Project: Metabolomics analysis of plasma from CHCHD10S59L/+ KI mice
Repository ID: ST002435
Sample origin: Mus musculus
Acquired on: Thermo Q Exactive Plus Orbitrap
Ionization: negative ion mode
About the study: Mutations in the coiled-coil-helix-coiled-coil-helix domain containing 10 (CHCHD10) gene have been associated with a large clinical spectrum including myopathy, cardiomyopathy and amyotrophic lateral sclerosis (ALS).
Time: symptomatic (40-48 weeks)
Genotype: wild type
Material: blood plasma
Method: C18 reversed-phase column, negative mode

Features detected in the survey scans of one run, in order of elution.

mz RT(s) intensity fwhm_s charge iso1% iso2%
357.083 344 9.3e5 3 1 16 4
118.926 345 2.7e5 5 - - -
153.055 347 6.0e5 3 1 11 -
109.065 347 8.4e5 3 1 9 -
171.065 347 4.8e5 3 1 13 -
433.123 349 1.9e5 4 1 20 -
203.082 349 4.5e5 4 1 13 -
275.104 349 2.7e5 4 1 18 -
426.154 349 2.4e5 3 1 23 -
118.926 350 2.8e5 4 - - -
116.042 351 2.8e5 9 1 15 -
243.045 351 2.2e5 4 - - -
183.027 352 2.5e5 10 - - -
297.157 353 5.3e5 3 1 17 -
159.859 353 2.3e5 107 - - -
162.838 353 2.0e5 97 - - -
285.909 353 2.2e5 107 - - -
118.926 354 2.7e5 4 - - -
200.092 355 5.6e5 3 1 10 -
164.034 356 4.3e5 8 1 9 -
117.918 356 2.2e5 38 - - -
417.176 357 4.4e5 5 1 22 -
118.926 357 2.8e5 2 - - -
137.023 357 8.1e5 4 1 8 -
118.926 358 2.8e5 3 - - -
117.055 359 2.8e5 22 - - -
287.017 360 8.1e5 3 1 12 9
125.023 360 2.8e5 13 - - -
396.188 361 2.9e5 5 1 18 -
187.061 361 2.5e5 7 1 9 -
249.038 362 3.0e5 4 1 14 -
328.163 362 5.6e5 3 1 15 -
118.926 362 2.7e5 2 - - -
270.121 363 4.1e5 3 1 12 -
132.867 364 3.0e5 46 - - -
118.926 364 2.8e5 2 - - -
118.926 365 3.0e5 4 - - -
382.101 368 2.0e5 3 1 17 -
118.926 370 2.9e5 2 - - -
208.061 371 9.5e5 4 1 11 -
